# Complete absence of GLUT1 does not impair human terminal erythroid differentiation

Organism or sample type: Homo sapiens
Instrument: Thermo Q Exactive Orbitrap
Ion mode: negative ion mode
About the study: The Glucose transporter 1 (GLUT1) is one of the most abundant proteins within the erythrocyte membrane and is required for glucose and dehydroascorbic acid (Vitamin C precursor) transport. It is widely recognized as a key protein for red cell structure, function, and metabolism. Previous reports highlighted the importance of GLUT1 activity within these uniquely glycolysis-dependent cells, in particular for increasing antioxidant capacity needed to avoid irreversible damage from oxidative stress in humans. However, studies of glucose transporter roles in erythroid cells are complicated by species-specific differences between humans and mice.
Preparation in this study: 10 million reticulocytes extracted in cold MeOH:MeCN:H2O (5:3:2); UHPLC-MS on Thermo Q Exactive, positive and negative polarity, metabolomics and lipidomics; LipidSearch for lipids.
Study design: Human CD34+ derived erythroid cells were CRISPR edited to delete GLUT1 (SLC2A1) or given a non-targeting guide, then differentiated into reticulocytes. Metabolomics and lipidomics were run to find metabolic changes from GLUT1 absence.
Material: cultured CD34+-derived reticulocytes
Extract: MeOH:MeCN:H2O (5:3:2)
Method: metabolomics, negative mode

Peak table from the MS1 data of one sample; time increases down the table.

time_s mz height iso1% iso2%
43 476.8620 6.7e3 - -
43 530.8732 6.6e3 - -
43 498.9228 6.2e3 - -
44 294.9238 6.6e4 - -
44 332.9218 6.3e4 - -
44 316.9477 4.4e4 - -
44 414.9248 3.5e4 - -
44 498.8861 2.4e4 - -
44 264.9706 2.2e4 - -
44 446.8727 2.1e4 - -
44 316.9840 1.9e4 - -
44 482.9120 1.5e4 - -
44 310.8980 1.4e4 - -
44 364.9083 1.2e4 - -
44 432.8570 1.1e4 - -
44 598.8217 1.1e4 - -
44 430.9351 1.0e4 - -
44 530.8334 1.0e4 - -
44 544.8495 1.0e4 - -
44 384.9350 9.4e3 - -
44 512.9383 9.1e3 - -
44 212.9602 8.4e3 - -
44 680.8249 8.2e3 - -
44 282.9065 8.0e3 - -
44 580.8677 8.0e3 - -
44 512.8805 7.8e3 - -
44 550.8996 7.4e3 - -
44 564.8937 6.3e3 - -
44 648.8546 6.0e3 - -
44 68.9942 5.5e3 - -
44 348.8957 4.6e4 - -
44 514.8597 1.9e4 - -
44 364.8696 1.6e4 - -
44 498.8652 8.6e3 - -
44 496.9070 7.8e3 - -
44 198.9444 7.4e3 - -
45 280.9082 5.8e4 - -
45 234.9808 3.1e4 - -
45 416.8831 1.8e4 - -
45 400.9091 1.7e4 - -
